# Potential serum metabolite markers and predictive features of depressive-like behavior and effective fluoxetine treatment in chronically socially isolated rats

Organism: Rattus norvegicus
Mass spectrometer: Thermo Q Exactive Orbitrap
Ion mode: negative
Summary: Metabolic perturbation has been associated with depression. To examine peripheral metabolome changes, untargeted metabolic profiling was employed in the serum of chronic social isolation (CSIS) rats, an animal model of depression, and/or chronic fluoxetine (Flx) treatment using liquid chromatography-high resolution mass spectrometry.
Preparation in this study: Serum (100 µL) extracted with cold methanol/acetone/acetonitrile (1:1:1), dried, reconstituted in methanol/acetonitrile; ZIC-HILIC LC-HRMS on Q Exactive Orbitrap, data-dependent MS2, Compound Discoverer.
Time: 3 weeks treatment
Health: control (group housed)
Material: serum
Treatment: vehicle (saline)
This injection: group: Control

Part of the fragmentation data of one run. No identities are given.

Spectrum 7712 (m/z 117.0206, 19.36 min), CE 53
(71.0502,65)
(73.0297,62)
(95.0268,45)
(99.9268,100)

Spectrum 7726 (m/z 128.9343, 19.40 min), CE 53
(84.9437,100)
(91.9758,47)
(116.8052,44)

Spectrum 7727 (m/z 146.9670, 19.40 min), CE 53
(61.9883,100)
(62.9544,6)
(89.0251,10)
(102.9501,9)

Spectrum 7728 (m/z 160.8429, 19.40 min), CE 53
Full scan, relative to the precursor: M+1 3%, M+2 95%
(55.5792,21)
(69.7836,23)
(71.4141,22)
(73.0296,29)
(108.4448,27)
(118.3278,29)
(160.8434,100)

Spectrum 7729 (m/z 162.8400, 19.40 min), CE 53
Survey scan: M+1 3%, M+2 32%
(60.9723,24)
(76.0033,24)
(117.9425,27)
(162.8401,100)

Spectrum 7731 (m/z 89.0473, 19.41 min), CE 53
(71.0138,100)
(87.0092,58)

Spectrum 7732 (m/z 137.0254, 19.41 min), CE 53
(56.0745,19)
(93.0353,100)
(118.0544,21)
(137.0262,27)

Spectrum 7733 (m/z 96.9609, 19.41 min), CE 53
(63.5101,11)
(71.1753,11)
(78.9594,82)
(79.9578,35)
(87.7643,16)
(89.6092,12)
(93.3276,11)
(96.9611,100)

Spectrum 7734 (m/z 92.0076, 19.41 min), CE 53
(65.0944,85)
(81.1019,90)
(82.9262,100)

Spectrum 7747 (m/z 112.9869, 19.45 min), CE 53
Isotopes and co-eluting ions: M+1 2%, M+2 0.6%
(56.6294,6)
(68.9958,100)
(81.8129,7)
(81.8656,6)
(85.8897,7)
(100.7719,8)

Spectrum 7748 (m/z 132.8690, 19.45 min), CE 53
(50.6351,5)
(54.2723,7)
(65.5952,7)
(69.9014,6)
(86.6765,7)
(104.6184,8)
(109.5624,6)
(110.6763,7)
(112.2334,7)
(132.8691,100)

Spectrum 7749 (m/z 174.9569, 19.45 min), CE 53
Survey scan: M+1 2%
(50.0161,12)
(63.0668,14)
(90.9720,40)
(112.0090,19)
(118.9677,85)
(146.9622,100)
(174.9571,19)

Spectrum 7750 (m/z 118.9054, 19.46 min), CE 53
(101.1569,100)
(105.4280,95)
(106.3697,96)

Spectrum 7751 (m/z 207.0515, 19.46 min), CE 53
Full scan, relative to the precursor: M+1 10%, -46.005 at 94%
(68.0016,78)
(92.9291,100)
(141.9626,82)
(150.9207,78)

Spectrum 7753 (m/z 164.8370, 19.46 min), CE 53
(51.4456,67)
(57.2928,76)
(62.8201,68)
(77.3856,81)
(77.7289,96)
(85.2783,73)
(85.4070,86)
(116.3601,89)
(120.8652,97)
(132.6460,90)
(164.8373,100)

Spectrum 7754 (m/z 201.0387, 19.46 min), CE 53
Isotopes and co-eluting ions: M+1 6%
(53.5336,18)
(53.6947,14)
(54.7240,14)
(56.9402,18)
(59.4980,17)
(60.9747,16)
(68.8705,18)
(89.0251,100)
(93.2659,17)

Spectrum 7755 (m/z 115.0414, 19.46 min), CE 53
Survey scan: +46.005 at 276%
(55.9193,100)
(62.4623,100)
(65.5005,97)

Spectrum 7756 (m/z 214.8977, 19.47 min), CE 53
(54.2442,85)
(55.3798,86)
(56.5265,82)
(71.6745,79)
(100.8466,100)

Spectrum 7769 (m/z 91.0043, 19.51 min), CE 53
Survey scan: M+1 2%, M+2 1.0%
(51.9129,78)
(52.5494,85)
(53.5383,90)
(65.6055,91)
(65.8279,98)
(84.9023,100)

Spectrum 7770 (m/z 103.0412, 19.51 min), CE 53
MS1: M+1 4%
(57.0343,41)
(59.0136,100)
(70.9474,21)
(73.0296,49)
(103.0412,63)

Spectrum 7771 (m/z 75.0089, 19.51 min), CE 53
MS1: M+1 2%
(50.5490,8)
(56.9074,7)
(65.6493,7)
(68.3171,8)
(72.4264,7)
(75.0089,100)

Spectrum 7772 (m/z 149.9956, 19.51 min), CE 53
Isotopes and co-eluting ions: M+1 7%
(51.7932,89)
(52.4188,90)
(79.9270,89)
(86.5402,84)
(98.8894,100)

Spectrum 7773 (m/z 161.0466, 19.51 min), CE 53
(52.0530,70)
(53.9115,59)
(59.0138,93)
(62.0637,86)
(62.9648,67)
(73.0297,100)
(77.0566,72)
(105.0994,79)

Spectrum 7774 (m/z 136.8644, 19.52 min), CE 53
(54.6945,27)
(62.2863,28)
(66.6076,32)
(72.9892,36)
(74.3466,31)
(93.0354,88)
(136.8637,100)

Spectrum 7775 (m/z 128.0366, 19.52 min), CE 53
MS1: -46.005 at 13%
(58.0312,37)
(111.1498,39)
(128.0367,100)

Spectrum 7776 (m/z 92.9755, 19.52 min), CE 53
(61.2549,90)
(72.6207,88)
(86.3413,100)

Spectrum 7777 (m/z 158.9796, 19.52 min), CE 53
(53.4490,77)
(55.3162,70)
(68.1367,89)
(71.0168,79)
(74.2783,100)
(125.4734,99)

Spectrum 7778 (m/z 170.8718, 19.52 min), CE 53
(51.6033,75)
(66.4867,72)
(68.8326,76)
(81.1320,91)
(90.9268,92)
(121.3697,100)

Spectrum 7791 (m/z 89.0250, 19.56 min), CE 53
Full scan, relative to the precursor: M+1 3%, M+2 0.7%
(71.0139,3)
(87.0093,2)
(89.0251,100)

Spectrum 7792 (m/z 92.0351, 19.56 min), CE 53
(50.9798,5)
(53.9800,5)
(55.9800,5)
(61.9477,5)
(92.0352,100)

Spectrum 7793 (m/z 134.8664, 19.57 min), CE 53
(52.7856,9)
(53.1633,9)
(53.6495,8)
(68.5133,11)
(89.0254,14)
(95.5079,10)
(134.8670,100)

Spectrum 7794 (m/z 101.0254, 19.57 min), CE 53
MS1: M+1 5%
(59.0139,100)
(59.7643,61)
(62.2186,69)
(63.0679,71)
(64.2939,65)
(91.8365,75)
(101.0255,80)

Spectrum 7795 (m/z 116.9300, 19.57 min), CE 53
(71.0506,27)
(73.0298,50)
(99.9269,100)
(116.9299,61)

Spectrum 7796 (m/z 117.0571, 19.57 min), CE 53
(73.0297,64)
(99.9271,100)
(117.0567,52)

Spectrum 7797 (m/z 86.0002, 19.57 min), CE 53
(54.1466,96)
(58.2126,84)
(62.7484,78)
(83.4007,94)
(86.0002,100)

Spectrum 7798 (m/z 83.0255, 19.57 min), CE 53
(53.0744,40)
(73.0457,43)
(79.9334,43)
(83.0257,100)

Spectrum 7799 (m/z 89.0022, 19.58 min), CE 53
(71.0139,100)
(72.9931,16)
(87.0094,59)

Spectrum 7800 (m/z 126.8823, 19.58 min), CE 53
(56.4883,15)
(73.2645,16)
(82.9464,100)
(98.2511,16)

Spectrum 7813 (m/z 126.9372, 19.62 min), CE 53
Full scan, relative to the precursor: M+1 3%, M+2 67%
(80.3705,21)
(82.9465,100)
(94.5297,23)
(96.8771,23)

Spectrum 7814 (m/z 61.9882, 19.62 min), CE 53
(61.9883,100)

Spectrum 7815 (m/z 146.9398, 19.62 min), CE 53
(61.9882,100)
(67.8815,5)
(87.9259,5)
(102.9499,5)

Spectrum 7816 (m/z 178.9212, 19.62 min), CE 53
(57.9757,100)
(60.2226,54)
(61.1331,71)
(90.8659,62)
(91.5671,69)
(108.4129,65)
(135.1452,62)

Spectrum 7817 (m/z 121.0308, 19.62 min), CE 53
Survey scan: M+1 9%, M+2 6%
(52.5372,12)
(52.6081,13)
(68.9523,14)
(121.0310,100)

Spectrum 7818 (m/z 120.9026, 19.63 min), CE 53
(112.9651,100)
(112.9735,88)

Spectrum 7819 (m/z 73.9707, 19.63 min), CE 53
(53.1184,100)
(60.0983,89)
(64.8712,97)

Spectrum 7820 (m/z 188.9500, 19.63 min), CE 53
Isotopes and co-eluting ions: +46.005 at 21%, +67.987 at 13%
(62.9780,62)
(144.9613,100)
(160.1389,76)
(165.1730,71)

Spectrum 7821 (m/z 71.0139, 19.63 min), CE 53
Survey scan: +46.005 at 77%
(50.7100,21)
(71.0140,100)

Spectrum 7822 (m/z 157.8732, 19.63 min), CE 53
(57.9755,100)
(74.3151,15)
(89.9284,16)
(126.6580,16)
(145.0305,19)

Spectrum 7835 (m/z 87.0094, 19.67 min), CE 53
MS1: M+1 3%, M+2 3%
(87.0094,100)

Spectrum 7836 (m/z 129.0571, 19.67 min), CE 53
(59.9010,22)
(63.9648,20)
(84.9438,100)
(89.0689,26)
(113.9639,27)

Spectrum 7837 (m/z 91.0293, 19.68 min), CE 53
(51.3443,28)
(55.9934,33)
(63.9859,37)
(66.5645,40)
(71.5235,32)
(91.0293,100)

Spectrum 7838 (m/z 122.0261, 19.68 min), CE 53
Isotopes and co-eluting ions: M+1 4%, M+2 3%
(52.9228,38)
(60.9920,36)
(61.9882,79)
(66.0350,44)
(91.9718,48)
(94.0308,66)
(122.0263,100)

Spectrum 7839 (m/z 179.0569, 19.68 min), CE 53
(69.7067,90)
(84.8119,86)
(112.0872,92)
(120.1371,94)
(129.4521,100)
(170.1768,94)

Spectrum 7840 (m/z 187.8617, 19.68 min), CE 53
(50.3777,41)
(51.8491,43)
(61.9883,100)
(102.9253,52)
(107.0576,49)
(118.2929,72)

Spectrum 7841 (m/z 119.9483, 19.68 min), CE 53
(53.5548,15)
(57.6410,19)
(58.3153,16)
(61.9883,100)
(62.9223,14)
(63.3214,18)
(67.5025,19)
(68.7144,19)
(75.6937,20)
(81.5077,16)
(82.3181,22)
(93.1114,17)
(93.5390,19)

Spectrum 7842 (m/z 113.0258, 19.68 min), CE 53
(57.9459,7)
(68.9957,100)
(73.4639,7)
(85.7854,6)
(91.9734,8)
(110.8188,8)

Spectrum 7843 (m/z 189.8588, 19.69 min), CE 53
(50.5235,70)
(52.7088,60)
(65.7916,70)
(88.2663,68)
(97.3156,79)
(100.1434,100)
(112.3039,85)

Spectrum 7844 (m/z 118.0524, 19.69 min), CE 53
(63.6486,78)
(66.8045,72)
(74.0252,100)
(91.3823,82)

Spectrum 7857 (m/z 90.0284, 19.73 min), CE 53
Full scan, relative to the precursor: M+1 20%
(50.0456,3)
(50.0765,3)
(51.9874,3)
(55.9146,4)
(66.0370,3)
(67.0165,4)
(70.8875,3)
(70.9170,3)
(73.0553,3)
(75.1077,4)
(76.0487,3)
(76.9555,3)
(80.9061,4)
(90.0285,100)

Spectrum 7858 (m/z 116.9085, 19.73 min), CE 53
(59.9135,23)
(64.9958,35)
(73.0293,29)
(99.9269,100)

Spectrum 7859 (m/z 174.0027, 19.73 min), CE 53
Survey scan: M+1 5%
(61.9882,100)
(63.0116,6)
(71.0761,7)
(91.9744,7)

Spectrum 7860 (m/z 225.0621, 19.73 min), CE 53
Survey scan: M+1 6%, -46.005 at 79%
(58.3554,92)
(77.9036,100)
(77.9190,93)
(163.6363,86)
(217.0714,95)

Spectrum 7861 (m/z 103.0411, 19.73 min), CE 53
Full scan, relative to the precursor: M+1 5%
(59.0137,100)
(74.5292,86)
(79.0993,87)

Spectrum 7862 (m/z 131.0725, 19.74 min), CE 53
(63.0760,77)
(64.9249,63)
(85.0660,68)
(131.0724,100)

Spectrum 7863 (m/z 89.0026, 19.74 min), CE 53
(71.0140,100)
(87.0095,62)

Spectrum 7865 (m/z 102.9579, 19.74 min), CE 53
(57.0344,60)
(59.0137,100)
(73.0297,59)
(91.9758,28)

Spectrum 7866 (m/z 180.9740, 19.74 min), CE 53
(71.6502,100)
(85.8563,86)
(158.0403,98)

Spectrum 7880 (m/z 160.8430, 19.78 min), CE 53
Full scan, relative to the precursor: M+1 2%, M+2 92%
(53.8848,18)
(55.8511,15)
(59.0139,22)
(59.1081,15)
(62.3810,18)
(65.8130,19)
(73.0297,20)
(131.7378,19)
(160.8434,100)

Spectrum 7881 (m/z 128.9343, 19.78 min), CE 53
(61.4723,52)
(84.9436,100)
(117.3504,59)

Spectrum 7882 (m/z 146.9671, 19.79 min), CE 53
(61.9882,100)
(87.9256,4)
(89.0247,7)
(102.9499,5)
(118.1404,4)

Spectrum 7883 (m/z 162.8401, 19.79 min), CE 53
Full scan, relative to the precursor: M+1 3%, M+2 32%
(56.0238,25)
(57.0424,24)
(127.0005,25)
(128.8326,23)
(162.8405,100)

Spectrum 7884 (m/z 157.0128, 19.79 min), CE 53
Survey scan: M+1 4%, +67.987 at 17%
(53.2099,13)
(73.5704,15)
(88.6107,17)
(89.0249,100)
(111.0757,17)
(120.2806,18)

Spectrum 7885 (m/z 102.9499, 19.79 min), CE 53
(57.0343,36)
(59.0138,100)
(73.0295,69)

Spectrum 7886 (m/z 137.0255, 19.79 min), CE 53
(51.5157,19)
(52.3014,17)
(56.3521,16)
(56.7687,19)
(61.0747,17)
(71.5234,21)
(76.4503,23)
(81.6092,20)
(84.6417,20)
(93.0356,100)

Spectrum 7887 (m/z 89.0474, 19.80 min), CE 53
(71.0140,100)
(87.0095,80)

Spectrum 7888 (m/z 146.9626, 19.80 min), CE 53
(61.9883,100)
(66.9649,4)
(89.0254,9)
(91.9732,7)

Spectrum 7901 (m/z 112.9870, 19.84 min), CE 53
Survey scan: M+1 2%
(54.0501,6)
(58.0792,6)
(68.9957,100)
(85.9251,6)

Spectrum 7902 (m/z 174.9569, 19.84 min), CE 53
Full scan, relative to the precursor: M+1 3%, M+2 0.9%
(90.9720,57)
(118.9677,100)
(146.9624,100)
(174.9570,9)

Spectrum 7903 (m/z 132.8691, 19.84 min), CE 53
(56.3517,8)
(87.4033,9)
(100.5735,8)
(105.3151,8)
(107.1164,9)
(123.5584,10)
(132.8690,100)

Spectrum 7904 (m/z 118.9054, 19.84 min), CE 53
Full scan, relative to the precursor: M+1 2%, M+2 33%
(51.6380,95)
(51.8045,69)
(63.5940,82)
(109.7806,100)

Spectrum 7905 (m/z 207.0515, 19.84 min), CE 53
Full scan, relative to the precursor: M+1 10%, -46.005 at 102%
(50.7612,76)
(55.7863,81)
(68.9864,89)
(71.4020,75)
(103.8696,99)
(114.3225,96)
(114.8085,100)

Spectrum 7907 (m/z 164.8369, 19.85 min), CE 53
(53.0490,75)
(93.3258,100)
(134.4109,93)
(134.6003,80)
(139.7431,94)
(152.4662,82)

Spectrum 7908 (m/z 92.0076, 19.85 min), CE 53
(53.3352,87)
(55.4341,82)
(56.8284,77)
(74.8692,87)
(87.2398,100)

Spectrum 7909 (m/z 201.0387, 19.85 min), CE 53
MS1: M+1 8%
(55.7800,26)
(60.5864,25)
(61.0996,26)
(79.7606,29)
(82.7357,28)
(89.0252,100)
(92.3108,33)
(92.4861,30)
(106.3758,29)
(110.3643,29)
(144.6422,31)

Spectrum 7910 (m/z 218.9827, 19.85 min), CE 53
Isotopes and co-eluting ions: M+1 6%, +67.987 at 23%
(89.0251,53)
(142.9667,53)
(170.1809,45)
(190.9887,100)
(206.2489,49)

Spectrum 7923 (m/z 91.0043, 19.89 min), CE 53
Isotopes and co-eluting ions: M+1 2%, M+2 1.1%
(50.9999,88)
(56.9930,91)
(70.9913,100)

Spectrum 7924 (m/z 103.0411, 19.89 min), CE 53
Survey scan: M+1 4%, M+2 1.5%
(57.0344,34)
(59.0137,100)
(73.0296,26)
(103.0411,64)

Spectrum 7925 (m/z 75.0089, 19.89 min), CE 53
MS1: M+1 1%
(54.6554,9)
(61.1391,9)
(72.4925,10)
(75.0090,100)

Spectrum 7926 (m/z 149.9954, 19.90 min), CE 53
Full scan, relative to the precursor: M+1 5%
(50.3918,81)
(51.2931,80)
(52.7477,74)
(104.7864,98)
(106.0063,100)
(119.9711,99)

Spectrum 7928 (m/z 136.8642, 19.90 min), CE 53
(65.9636,23)
(89.1084,25)
(93.0355,99)
(100.0898,28)
(136.8642,100)

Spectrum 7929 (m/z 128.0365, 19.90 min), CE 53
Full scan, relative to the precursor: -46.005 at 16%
(52.5798,55)
(58.3737,53)
(65.0755,56)
(67.1216,54)
(89.7627,76)
(93.3162,71)
(99.0476,85)
(128.0368,100)
